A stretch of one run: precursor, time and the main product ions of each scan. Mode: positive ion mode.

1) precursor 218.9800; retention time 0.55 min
190.9889 = 100 | 200.9732 = 84 | 162.9940 = 17 | 134.9989 = 16 | 172.9783 = 13 | 195.9740 = 13 | 84.9599 = 6 | 153.0096 = 6 | 182.9620 = 5 | 116.9884 = 4

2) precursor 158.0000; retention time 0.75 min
125.0027 = 100 | 106.9921 = 48 | 97.0077 = 45 | 84.9599 = 39 | 78.9973 = 10 | 102.9704 = 8 | 148.0186 = 3 | 120.9808 = 3 | 130.0080 = 2 | 132.9642 = 2

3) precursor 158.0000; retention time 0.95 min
125.0027 = 100 | 106.9921 = 47 | 97.0078 = 44 | 78.9973 = 11 | 98.0601 = 4 | 148.0186 = 3 | 112.0758 = 2 | 130.0080 = 2 | 158.0031 = 2 | 120.0238 = 1

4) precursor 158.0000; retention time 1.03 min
125.0028 = 100 | 106.9922 = 47 | 97.0078 = 43 | 78.9974 = 10 | 148.0188 = 3 | 112.0759 = 2 | 158.0031 = 2 | 98.0603 = 2 | 130.0083 = 2 | 120.0238 = 1

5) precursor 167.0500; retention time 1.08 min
84.9599 = 100 | 135.0207 = 73 | 107.0258 = 64 | 102.9704 = 20 | 120.9810 = 8 | 143.9971 = 5 | 125.9864 = 3 | 125.0712 = 1

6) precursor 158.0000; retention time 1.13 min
125.0028 = 100 | 106.9921 = 47 | 97.0078 = 42 | 78.9973 = 10 | 112.0758 = 3 | 148.0190 = 3 | 130.0081 = 2 | 158.0034 = 1 | 98.0602 = 1 | 120.0239 = 1

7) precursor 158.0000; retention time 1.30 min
125.0028 = 100 | 106.9922 = 48 | 97.0078 = 41 | 78.9973 = 9 | 148.0188 = 3 | 130.0080 = 2 | 158.0036 = 1 | 120.0237 = 1 | 98.0602 = 1

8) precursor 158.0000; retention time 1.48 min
125.0027 = 100 | 106.9921 = 48 | 97.0078 = 44 | 78.9973 = 10 | 148.0187 = 3 | 130.0079 = 2 | 158.0032 = 2 | 98.0604 = 2 | 120.0236 = 1 | 95.0857 = 1

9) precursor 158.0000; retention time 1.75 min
125.0028 = 100 | 106.9922 = 47 | 97.0078 = 43 | 78.9973 = 10 | 148.0188 = 3 | 130.0081 = 2 | 158.0032 = 1 | 120.0239 = 1 | 95.0857 = 1 | 98.0602 = 1

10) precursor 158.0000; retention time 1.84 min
125.0027 = 100 | 106.9921 = 48 | 97.0078 = 42 | 78.9973 = 10 | 148.0187 = 3 | 130.0080 = 2 | 158.0036 = 2 | 98.0601 = 1

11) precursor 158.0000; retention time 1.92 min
125.0027 = 100 | 106.9921 = 46 | 97.0078 = 42 | 78.9973 = 10 | 148.0189 = 3 | 158.0033 = 2 | 130.0084 = 1 | 120.0239 = 1 | 98.0603 = 1 | 95.0857 = 1

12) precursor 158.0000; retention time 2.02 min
125.0027 = 100 | 106.9921 = 48 | 97.0077 = 41 | 78.9973 = 10 | 148.0188 = 2 | 130.0080 = 2 | 158.0038 = 2 | 95.0854 = 1 | 120.0238 = 1 | 98.0603 = 1

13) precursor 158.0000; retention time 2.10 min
125.0026 = 100 | 106.9920 = 47 | 97.0077 = 44 | 78.9973 = 10 | 148.0185 = 3 | 158.0029 = 2 | 130.0083 = 1 | 98.0602 = 1 | 120.0237 = 1 | 95.0856 = 1

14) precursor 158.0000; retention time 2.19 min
125.0027 = 100 | 106.9921 = 46 | 97.0077 = 40 | 78.9973 = 10 | 148.0187 = 3 | 98.0600 = 2 | 130.0083 = 2 | 158.0034 = 2 | 84.0446 = 2 | 95.0857 = 1

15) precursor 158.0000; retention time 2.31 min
125.0027 = 100 | 106.9921 = 48 | 97.0078 = 42 | 78.9973 = 8 | 98.0602 = 5 | 84.0447 = 3 | 148.0187 = 2 | 130.0079 = 2 | 158.0033 = 2 | 126.0552 = 1

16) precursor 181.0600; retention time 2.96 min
149.0365 = 100 | 121.0414 = 68 | 78.9946 = 31 | 121.0843 = 11 | 120.0809 = 3 | 93.0101 = 3 | 181.0618 = 2

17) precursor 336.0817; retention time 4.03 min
313.0653 = 100 | 269.0756 = 49 | 285.0704 = 11 | 295.0539 = 7 | 251.0648 = 2 | 267.0592 = 1

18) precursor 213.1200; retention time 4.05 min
213.1216 = 100 | 120.0640 = 18 | 119.0605 = 17 | 94.0653 = 16 | 196.0954 = 15 | 95.0685 = 13

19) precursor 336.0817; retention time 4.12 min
313.0653 = 100 | 269.0757 = 46 | 285.0705 = 11 | 295.0544 = 7 | 336.0800 = 2 | 267.0609 = 1 | 185.0810 = 1

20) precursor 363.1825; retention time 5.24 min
363.1869 = 100 | 113.0598 = 63 | 135.0475 = 47 | 161.0633 = 4 | 345.1732 = 3 | 345.1331 = 3 | 301.1529 = 2 | 75.0264 = 2 | 257.1182 = 2 | 327.1669 = 2

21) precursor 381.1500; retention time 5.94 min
381.1519 = 100 | 243.1384 = 18 | 303.1226 = 17 | 363.1442 = 17 | 285.1125 = 17 | 289.1440 = 17 | 285.1484 = 16 | 257.1173 = 16 | 187.1124 = 15 | 363.1816 = 15

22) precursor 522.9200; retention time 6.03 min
434.9531 = 100 | 119.9937 = 17 | 88.0218 = 16 | 469.9222 = 9 | 315.9689 = 6 | 399.1825 = 6 | 133.0857 = 6 | 367.0547 = 5 | 379.1868 = 4 | 195.1017 = 4

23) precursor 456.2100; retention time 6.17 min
120.0809 = 100 | 217.0976 = 84 | 180.1021 = 60 | 249.1240 = 39 | 277.1190 = 27 | 309.1439 = 13 | 421.1952 = 10 | 403.1758 = 9 | 329.1386 = 9 | 301.1429 = 9

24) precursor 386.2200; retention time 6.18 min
386.2184 = 100 | 300.1135 = 45 | 282.1031 = 43 | 214.0769 = 30 | 213.0736 = 28 | 195.0631 = 24 | 196.0663 = 19 | 351.1437 = 17 | 281.0990 = 13 | 299.1091 = 13

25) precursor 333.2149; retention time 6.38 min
333.2148 = 100 | 301.1179 = 65 | 273.1227 = 9 | 315.1593 = 6 | 216.1021 = 6 | 287.1638 = 5 | 228.1025 = 5 | 188.1072 = 5 | 157.1228 = 4 | 273.1487 = 2

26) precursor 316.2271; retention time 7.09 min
213.2046 = 100 | 316.2279 = 56 | 212.2012 = 36 | 221.1175 = 4 | 249.1128 = 4 | 267.1243 = 4 | 156.1466 = 3 | 281.1382 = 3 | 155.1431 = 3 | 193.1221 = 2

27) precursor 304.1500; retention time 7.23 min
223.1122 = 100 | 287.1278 = 83 | 269.1173 = 58 | 225.1277 = 42 | 241.1225 = 28 | 147.0442 = 23 | 149.0599 = 15 | 197.1326 = 12 | 208.0885 = 5 | 304.1530 = 4

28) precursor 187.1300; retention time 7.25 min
88.0217 = 100 | 187.1265 = 51 | 83.0857 = 21 | 142.0687 = 5 | 105.0482 = 4 | 109.1013 = 2

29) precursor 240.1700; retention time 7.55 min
164.0789 = 100 | 163.0756 = 93 | 106.0370 = 80 | 105.0337 = 67 | 223.0969 = 7 | 196.1116 = 6 | 197.1196 = 6 | 210.1278 = 5 | 117.0913 = 5

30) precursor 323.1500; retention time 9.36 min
323.1470 = 100 | 251.1256 = 20 | 113.0600 = 1 | 291.1585 = 1

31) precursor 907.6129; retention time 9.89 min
502.3648 = 100 | 530.3599 = 38 | 643.4445 = 31 | 320.2587 = 12 | 277.2164 = 10 | 348.2541 = 9 | 756.5278 = 7 | 484.3540 = 7 | 249.2215 = 6 | 231.2113 = 5

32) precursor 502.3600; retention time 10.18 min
502.3592 = 100 | 187.1266 = 74 | 88.0217 = 57 | 221.0878 = 9 | 379.2487 = 8 | 347.2222 = 6 | 83.0857 = 5 | 280.2637 = 5 | 219.1382 = 5 | 411.2750 = 5

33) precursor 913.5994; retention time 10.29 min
449.2740 = 100 | 913.5999 = 34 | 532.3111 = 16 | 895.5942 = 3 | 350.2053 = 2 | 475.2439 = 2 | 237.1211 = 1

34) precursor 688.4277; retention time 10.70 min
547.3271 = 100 | 487.3060 = 68 | 515.3008 = 43 | 427.2849 = 42 | 519.3324 = 32 | 459.3109 = 31 | 455.2797 = 27 | 409.2744 = 26 | 469.2954 = 25 | 529.3166 = 25

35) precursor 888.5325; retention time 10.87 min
715.4069 = 100 | 655.3850 = 94 | 687.4113 = 78 | 747.4310 = 74 | 595.3648 = 54 | 729.4202 = 50 | 683.3796 = 43 | 623.3587 = 41 | 719.4402 = 40 | 577.3526 = 38

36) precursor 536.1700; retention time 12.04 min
299.0616 = 100 | 167.0556 = 28 | 344.9769 = 15 | 149.0450 = 14 | 415.0370 = 14 | 281.0508 = 11 | 91.0575 = 9 | 359.0289 = 9 | 239.0952 = 8 | 283.0305 = 6

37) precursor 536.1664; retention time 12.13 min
299.0617 = 100 | 167.0557 = 32 | 344.9771 = 17 | 91.0575 = 14 | 149.0452 = 13 | 415.0376 = 11 | 281.0507 = 10 | 359.0294 = 9 | 239.0952 = 8 | 283.0305 = 6

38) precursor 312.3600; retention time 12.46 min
312.3621 = 100 | 90.9768 = 2 | 107.9670 = 2 | 88.0758 = 1 | 158.9642 = 1

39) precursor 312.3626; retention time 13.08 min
312.3623 = 100 | 248.9009 = 56 | 192.9111 = 34 | 84.9599 = 34 | 247.9036 = 30 | 265.9146 = 25 | 266.9117 = 23 | 174.9006 = 18 | 220.9059 = 15 | 174.1492 = 15

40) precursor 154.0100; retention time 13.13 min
84.9600 = 100 | 112.9669 = 89 | 90.0009 = 61 | 101.0113 = 49 | 89.0023 = 30 | 130.9776 = 28 | 102.9704 = 26 | 113.9638 = 24 | 113.0167 = 17 | 99.0062 = 17

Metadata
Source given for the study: environmental samples
Mass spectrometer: Q Exactive
Setting: coral reef, Moorea
Extract: solid-phase extraction (PPL)
Material: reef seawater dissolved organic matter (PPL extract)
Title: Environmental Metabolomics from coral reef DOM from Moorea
